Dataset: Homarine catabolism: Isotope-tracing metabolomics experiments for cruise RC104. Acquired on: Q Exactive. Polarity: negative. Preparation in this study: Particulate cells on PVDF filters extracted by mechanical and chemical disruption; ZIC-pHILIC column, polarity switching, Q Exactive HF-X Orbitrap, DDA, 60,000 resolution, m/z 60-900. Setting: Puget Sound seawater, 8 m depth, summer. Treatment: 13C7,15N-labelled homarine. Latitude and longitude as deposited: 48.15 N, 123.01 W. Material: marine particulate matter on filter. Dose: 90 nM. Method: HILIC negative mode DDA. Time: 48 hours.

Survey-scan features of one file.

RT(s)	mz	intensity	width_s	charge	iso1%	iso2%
280	149.0457	1.6e4	33	-	-	-
281	61.0007	1.2e5	5	-	-	-
281	213.5127	2.6e4	15	-	-	-
281	164.0013	2.3e4	29	-	-	-
283	122.0347	3.3e4	16	-	-	-
283	144.0556	2.1e4	20	-	-	-
283	66.0085	1.8e4	12	-	-	-
283	162.0775	1.6e4	7	-	-	-
284	65.0132	5.4e4	17	-	-	-
284	110.0347	4.4e4	34	-	-	-
284	211.0618	1.4e4	20	-	-	-
285	87.0074	8.0e4	32	-	-	-
287	117.0908	1.3e4	13	-	-	-
288	139.0059	5.1e4	26	-	-	-
288	172.9569	4.3e4	146	-	-	-
288	103.0387	3.1e4	26	-	-	-
288	61.0258	1.9e4	74	-	-	-
288	109.0758	1.5e4	28	-	-	-
289	61.1150	8.8e4	8	-	-	-
291	141.0002	7.7e4	33	-	-	-
291	129.0545	5.6e4	134	-	-	-
291	211.2794	4.9e4	4	-	-	-
291	61.0364	2.0e4	11	-	-	-
292	61.0047	1.7e4	30	-	-	-
292	152.0376	1.4e4	32	-	-	-
293	168.0491	2.9e4	17	-	-	-
295	217.1186	4.6e4	25	-	-	-
295	329.0848	2.5e4	28	-	-	-
296	61.0005	1.2e5	22	-	-	-
296	146.0712	1.8e4	27	-	-	-
296	288.0712	1.3e4	22	-	-	-
297	145.0508	5.9e4	5	-	-	-
297	131.0351	4.9e4	6	-	-	-
297	120.0555	4.8e4	5	-	-	-
297	130.0398	4.1e4	5	-	-	-
297	133.0508	3.2e4	5	-	-	-
297	61.1153	2.4e4	24	-	-	-
297	212.0256	1.8e4	62	-	-	-
297	127.8961	1.4e4	90	-	-	-
300	121.0282	2.5e4	27	-	-	-
300	246.9294	1.7e4	28	-	-	-
300	310.8773	1.4e4	50	-	-	-
301	116.9273	7.7e4	19	-	-	-
301	172.0969	1.6e4	16	-	-	-
302	61.0163	5.5e4	4	-	-	-
302	212.2359	1.7e4	9	-	-	-
302	108.9951	1.7e4	28	-	-	-
302	151.0059	1.6e4	24	-	-	-
305	61.0008	1.1e5	7	-	-	-
305	135.0430	7.5e4	23	-	-	-
305	136.0464	4.8e4	23	-	-	-
305	61.0160	3.2e4	11	-	-	-
305	61.0026	1.4e4	18	-	-	-
306	96.9761	7.8e4	241	-	-	-
306	139.0439	1.3e4	15	-	-	-
308	92.0241	8.0e4	13	-	-	-
308	148.0505	3.8e4	36	-	-	-
308	162.0662	1.8e4	16	-	-	-
308	149.0456	1.5e4	21	-	-	-
309	145.0509	7.0e4	8	-	-	-
309	105.0445	6.5e4	16	-	-	-
309	65.0132	6.0e4	13	-	-	-
309	107.0431	4.8e4	20	-	-	-
309	133.0507	4.3e4	11	-	-	-
309	137.0498	2.8e4	28	-	-	-
309	157.0509	2.8e4	17	-	-	-
309	108.0190	2.7e4	16	-	-	-
309	159.0666	2.6e4	29	-	-	-
309	361.1502	2.4e4	36	-	-	-
309	76.9867	2.1e4	8	-	-	-
309	74.9895	1.6e4	21	-	-	-
309	105.9881	1.6e4	79	-	-	-
309	84.0271	1.5e4	20	-	-	-
310	137.0435	3.7e4	21	-	-	-
310	138.0468	3.1e4	24	-	-	-
312	125.0344	1.9e4	17	-	-	-
313	68.0129	4.4e4	19	-	-	-
313	177.0774	2.1e4	19	-	-	-
313	189.0770	1.6e4	20	-	-	-
313	173.0821	1.6e4	11	-	-	-
313	158.9553	1.5e4	40	-	-	-
313	100.0027	1.3e4	17	-	-	-
316	212.0175	3.7e4	15	-	-	-
316	139.9744	2.3e4	30	-	-	-
316	224.8027	1.6e4	15	-	-	-
316	113.0231	1.6e4	37	-	-	-
317	132.0555	1.0e5	20	1	8	-
317	61.1149	7.9e4	7	-	-	-
317	141.0002	7.4e4	71	-	-	-
317	211.2786	4.2e4	11	-	-	-
317	171.0666	2.5e4	19	-	-	-
319	115.0055	1.4e4	107	-	-	-
320	207.9445	2.1e4	12	-	-	-
320	235.9532	2.0e4	37	-	-	-
321	197.0421	5.4e4	28	-	-	-
321	138.0661	3.7e4	16	-	-	-
321	167.9516	1.3e4	16	-	-	-
323	61.1149	1.1e5	9	-	-	-
323	252.9297	1.6e4	9	-	-	-
323	61.0046	1.4e4	26	-	-	-
324	212.8742	4.9e4	17	-	-	-
324	101.9795	3.9e4	83	-	-	-
324	316.7387	2.0e4	9	-	-	-
324	258.1457	1.9e4	27	-	-	-
325	61.0168	6.5e4	11	-	-	-
325	215.8369	2.1e4	54	-	-	-
325	61.0036	1.9e4	16	-	-	-
325	281.2483	1.6e4	36	-	-	-
326	181.9367	1.5e4	16	-	-	-
326	62.0125	1.4e4	9	-	-	-
326	123.0187	1.4e4	24	-	-	-
328	61.9837	5.5e4	8	-	-	-
328	186.9576	1.7e4	49	-	-	-
328	61.0194	1.6e4	17	-	-	-
329	248.8931	1.0e5	29	-	-	-
329	316.9208	4.1e4	23	-	-	-
329	212.0186	2.7e4	13	-	-	-
329	61.0019	2.4e4	50	-	-	-
329	249.8927	2.0e4	16	-	-	-
329	225.9261	2.0e4	17	-	-	-
329	158.9553	1.4e4	10	-	-	-
330	241.8985	9.9e4	38	-	-	-
330	231.9429	7.1e4	27	-	-	-
330	124.9828	4.2e4	24	-	-	-
330	186.9049	2.4e4	37	-	-	-
330	195.9053	1.3e4	23	-	-	-
331	211.2789	4.9e4	17	-	-	-
331	250.8914	4.8e4	27	-	-	-
333	61.0364	2.8e4	21	-	-	-
333	82.0478	1.7e4	81	-	-	-
334	73.0282	1.0e5	43	-	-	-
334	245.8944	6.6e4	38	-	-	-
334	180.0707	6.0e4	35	-	-	-
334	61.9779	3.7e4	21	-	-	-
334	401.8982	3.3e4	25	-	-	-
334	210.9456	2.1e4	25	-	-	-
334	112.0503	2.0e4	35	-	-	-
334	339.9269	1.7e4	28	-	-	-
335	61.0167	4.6e4	12	-	-	-
335	211.2794	3.9e4	12	-	-	-
335	162.9388	2.1e4	17	-	-	-
336	129.0181	2.3e4	42	-	-	-
336	172.0969	2.3e4	35	-	-	-
336	61.9612	1.7e4	12	-	-	-
336	211.9114	1.4e4	25	-	-	-
338	273.0761	2.6e4	30	-	-	-
338	248.9729	2.2e4	55	-	-	-
338	212.1227	1.8e4	114	-	-	-
339	123.6437	1.4e4	27	-	-	-
341	162.9590	1.5e4	9	-	-	-
341	210.9460	1.4e4	16	-	-	-
342	217.1205	8.1e4	5	-	-	-
343	133.0508	5.5e4	13	-	-	-
343	118.0398	5.4e4	10	-	-	-
343	130.0398	5.1e4	14	-	-	-
343	171.0667	5.0e4	10	-	-	-
343	61.9834	3.1e4	12	-	-	-
343	173.0820	2.3e4	6	-	-	-
343	224.8027	1.5e4	17	-	-	-
343	96.9104	1.4e4	6	-	-	-
344	65.0132	6.2e4	9	-	-	-
344	121.0507	4.7e4	10	-	-	-
344	188.0919	1.5e4	66	-	-	-
346	136.0505	5.7e4	9	-	-	-
346	61.0360	4.4e4	12	-	-	-
346	124.0504	4.0e4	9	-	-	-
346	68.0128	3.6e4	9	-	-	-
346	108.0190	2.4e4	9	-	-	-
346	159.8858	2.0e4	26	-	-	-
346	211.7865	1.6e4	16	-	-	-
346	188.9386	1.4e4	9	-	-	-
347	164.9629	2.0e4	46	-	-	-
347	61.0255	1.8e4	21	-	-	-
348	145.0508	1.1e5	10	-	-	-
348	131.0351	6.5e4	10	-	-	-
348	111.0551	6.4e4	9	-	-	-
348	110.0347	6.2e4	8	-	-	-
348	157.0509	5.0e4	17	-	-	-
348	159.0665	4.6e4	9	-	-	-
348	122.0347	4.4e4	9	-	-	-
348	147.0665	4.0e4	9	-	-	-
348	144.0556	3.4e4	12	-	-	-
348	93.0081	3.2e4	14	-	-	-
348	162.0663	3.0e4	17	-	-	-
348	134.0712	2.4e4	14	-	-	-
348	90.0084	2.2e4	10	-	-	-
348	123.0187	1.9e4	24	-	-	-
348	107.0367	1.5e4	19	-	-	-
348	113.0344	1.3e4	9	-	-	-
350	61.1150	1.0e5	7	-	-	-
350	61.0166	2.4e4	17	-	-	-
350	171.1017	1.4e4	40	-	-	-
351	61.0167	4.9e4	7	-	-	-
351	61.9903	3.0e4	20	-	-	-
351	61.0029	1.9e4	19	-	-	-
351	221.8742	1.9e4	18	-	-	-
351	152.0376	1.8e4	27	-	-	-
351	166.0169	1.8e4	17	-	-	-
351	316.7388	1.7e4	25	-	-	-
351	212.2361	1.5e4	7	-	-	-
351	90.9322	1.4e4	11	-	-	-
355	157.1223	4.7e4	111	-	-	-
355	281.2482	1.9e4	55	-	-	-
356	157.0859	1.3e4	11	-	-	-
358	207.0657	3.1e4	36	-	-	-
358	133.0507	2.6e4	5	-	-	-
358	76.9867	1.6e4	10	-	-	-
358	131.0702	1.6e4	27	-	-	-
358	116.0241	1.4e4	7	-	-	-
359	82.0397	1.1e5	7	-	-	-
359	92.0240	6.2e4	8	-	-	-
359	65.9972	3.4e4	11	-	-	-
359	97.0394	2.8e4	8	-	-	-
359	173.0824	1.7e4	13	-	-	-
359	66.0084	1.6e4	10	-	-	-
359	101.0343	1.4e4	35	-	-	-
360	145.0509	7.0e4	12	-	-	-
360	120.0554	6.0e4	7	-	-	-
360	130.0398	4.8e4	5	-	-	-
360	150.0662	4.0e4	7	-	-	-
360	107.0237	3.9e4	15	-	-	-
360	133.0508	3.6e4	4	-	-	-
360	95.0237	3.5e4	8	-	-	-
360	135.0663	1.8e4	16	-	-	-
360	121.0394	1.7e4	21	-	-	-
360	61.0029	1.4e4	19	-	-	-
360	172.0618	1.4e4	7	-	-	-
362	211.2791	4.4e4	11	-	-	-
363	292.1917	2.4e4	28	-	-	-
363	212.2362	1.5e4	16	-	-	-
363	61.0256	1.5e4	48	-	-	-
364	91.0387	1.2e5	27	-	-	-
364	217.1183	7.5e4	7	-	-	-
364	61.1150	6.6e4	4	-	-	-
364	61.0168	4.7e4	14	-	-	-
364	137.0426	1.5e4	19	-	-	-
366	212.0173	3.6e4	59	-	-	-
366	202.0508	2.4e4	27	-	-	-
367	61.0361	3.0e4	29	-	-	-
367	142.0531	2.4e4	22	-	-	-
369	88.0391	5.4e4	171	-	-	-
369	172.0064	5.2e4	21	-	-	-
369	92.0492	4.0e4	44	-	-	-
369	112.9843	1.7e4	37	-	-	-
370	143.0564	1.0e5	22	-	-	-
370	143.0627	4.6e4	19	-	-	-
371	133.0505	3.2e4	12	-	-	-
371	99.0664	2.7e4	19	-	-	-
371	149.0458	2.3e4	7	-	-	-
371	142.0593	1.6e4	15	-	-	-
373	61.0004	1.1e5	6	-	-	-
373	224.0455	2.6e4	20	-	-	-
373	307.0610	1.8e4	34	-	-	-
374	160.9483	1.8e4	19	-	-	-
375	61.1150	1.0e5	15	-	-	-
377	61.0007	1.2e5	8	-	-	-
377	211.2789	5.7e4	12	-	-	-
377	212.1318	3.7e4	27	-	-	-
377	164.0342	1.5e4	52	-	-	-
378	158.9553	1.3e4	58	-	-	-
380	243.0618	7.5e4	28	1	13	-
380	355.1872	2.1e4	46	-	-	-
383	219.0866	1.5e4	30	-	-	-
385	110.0235	1.6e4	14	-	-	-
385	244.1298	1.5e4	20	-	-	-
386	103.0136	2.2e4	24	-	-	-
388	211.2791	4.7e4	11	-	-	-
389	61.1150	8.5e4	16	-	-	-
389	141.0002	7.5e4	20	-	-	-
389	212.8740	5.3e4	30	-	-	-
389	236.1244	1.7e4	20	-	-	-
389	212.1230	1.5e4	33	-	-	-
392	145.0508	5.2e4	15	-	-	-
392	133.0507	3.5e4	5	-	-	-
393	121.0282	2.3e4	65	-	-	-
396	147.0663	2.3e4	13	-	-	-
397	61.0167	5.5e4	17	-	-	-
397	107.0431	5.1e4	18	-	-	-
397	61.0361	3.7e4	11	-	-	-
397	212.2366	1.5e4	21	-	-	-
399	212.1308	4.0e4	34	-	-	-
399	238.1272	2.6e4	31	-	-	-
399	61.0255	2.0e4	39	-	-	-
400	74.9924	7.4e4	28	-	-	-
400	134.9722	1.9e4	23	-	-	-
400	61.0132	1.6e4	25	-	-	-
401	61.0008	1.2e5	6	-	-	-
401	149.0597	1.3e4	42	-	-	-
402	147.0664	3.5e4	9	-	-	-
402	172.1209	2.0e4	19	-	-	-
404	211.2778	5.3e4	10	-	-	-
404	179.9574	3.2e4	17	-	-	-
404	79.9561	2.0e4	16	-	-	-
404	61.0268	1.3e4	13	-	-	-
404	61.0036	1.3e4	37	-	-	-
405	328.0448	2.2e4	29	-	-	-
406	101.0594	5.5e4	78	-	-	-
406	95.9829	2.1e4	21	-	-	-
406	162.0775	1.7e4	6	-	-	-
406	172.0619	1.5e4	24	-	-	-
408	145.0508	1.2e5	9	-	-	-
408	120.0554	1.1e5	6	-	-	-
408	123.0551	8.8e4	11	-	-	-
408	136.0505	8.0e4	6	-	-	-
408	107.0431	7.7e4	4	-	-	-
408	133.0507	7.6e4	6	-	-	-
408	148.0505	7.0e4	11	-	-	-
408	130.0398	6.6e4	10	-	-	-
408	150.0663	6.5e4	6	-	-	-
408	124.0504	6.4e4	6	-	-	-
408	157.0509	5.8e4	6	-	-	-
408	118.0398	5.4e4	7	-	-	-
408	131.0351	5.2e4	9	-	-	-
408	107.0238	5.1e4	6	-	-	-
408	95.0238	4.8e4	6	-	-	-
408	163.0616	4.7e4	6	-	-	-
408	122.0347	4.7e4	10	-	-	-
408	186.0776	4.6e4	9	-	-	-
408	96.0554	4.2e4	7	-	-	-
408	159.0664	4.1e4	4	-	-	-
408	146.0713	4.1e4	6	-	-	-
408	65.9972	3.9e4	14	-	-	-
408	138.0661	3.6e4	8	-	-	-
408	108.0190	3.4e4	13	-	-	-
408	108.0554	3.4e4	6	-	-	-
408	121.0395	3.3e4	6	-	-	-
408	175.0616	3.3e4	15	-	-	-
408	125.0344	3.3e4	6	-	-	-
408	93.0081	3.1e4	10	-	-	-
408	189.0773	2.8e4	15	-	-	-
408	96.0078	2.7e4	10	-	-	-
408	190.0725	2.6e4	7	-	-	-
408	146.0349	2.0e4	14	-	-	-
408	127.0501	2.0e4	15	-	-	-
408	116.0241	2.0e4	31	-	-	-
408	119.0602	1.8e4	18	-	-	-
408	133.0396	1.7e4	20	-	-	-
408	150.0299	1.5e4	11	-	-	-
408	133.0589	1.5e4	25	-	-	-
408	160.0506	1.4e4	11	-	-	-
408	187.0616	1.4e4	11	-	-	-
408	185.0824	1.4e4	8	-	-	-
408	138.0297	1.3e4	31	-	-	-
409	61.1150	1.0e5	11	-	-	-
409	90.0084	2.3e4	10	-	-	-
409	161.0822	1.6e4	34	-	-	-
409	211.9112	1.5e4	24	-	-	-
409	95.9844	1.4e4	16	-	-	-
410	165.0710	1.4e4	16	-	-	-
412	116.9583	2.3e4	18	-	-	-
412	61.0018	2.2e4	47	-	-	-
412	94.0285	1.6e4	32	-	-	-
413	141.0002	7.7e4	28	-	-	-
413	122.9663	7.1e4	98	-	-	-
413	188.9385	5.2e4	71	-	-	-
413	211.2790	4.6e4	15	-	-	-
413	212.0177	3.9e4	17	-	-	-
414	165.0772	2.0e4	23	-	-	-
414	61.0042	1.3e4	14	-	-	-
415	160.9484	1.7e4	54	-	-	-
415	244.1298	1.3e4	26	-	-	-
416	96.9761	6.2e4	30	-	-	-
416	228.9313	3.5e4	66	-	-	-
418	61.0361	3.7e4	17	-	-	-
419	212.0939	9.4e4	13	-	-	-
419	212.0254	1.9e4	103	-	-	-
419	69.0081	1.6e4	10	-	-	-
420	61.0168	3.7e4	9	-	-	-
420	157.0121	2.0e4	20	-	-	-
422	66.0084	3.0e4	31	-	-	-
423	92.0240	1.1e5	12	-	-	-
423	65.0132	6.7e4	11	-	-	-
423	133.0507	5.3e4	13	-	-	-
423	76.9867	3.2e4	11	-	-	-
423	173.0824	2.7e4	29	-	-	-
423	113.0343	1.8e4	12	-	-	-
423	200.0933	1.6e4	18	-	-	-
425	61.1150	9.2e4	9	-	-	-
425	140.9851	6.7e4	21	-	-	-
425	103.9976	3.2e4	40	-	-	-
426	214.0802	1.2e5	6	-	-	-
426	135.0300	8.6e4	22	-	-	-
426	212.8740	4.6e4	8	-	-	-
426	211.2790	4.4e4	8	-	-	-
426	159.0288	4.0e4	27	-	-	-
426	118.9408	2.9e4	55	-	-	-
426	116.9583	2.4e4	20	-	-	-
426	165.0772	1.8e4	24	-	-	-
426	187.0617	1.5e4	16	-	-	-
427	248.9728	1.9e4	34	-	-	-
428	96.9343	2.7e4	124	-	-	-
428	87.0074	2.0e4	25	-	-	-
428	119.0238	1.6e4	12	-	-	-
428	211.9118	1.5e4	25	-	-	-
429	244.9053	1.9e4	70	-	-	-
429	139.9165	1.3e4	23	-	-	-
431	204.9124	2.6e4	69	-	-	-
431	272.0183	1.6e4	55	-	-	-
432	212.1303	4.4e4	9	-	-	-
432	104.9267	2.9e4	116	-	-	-
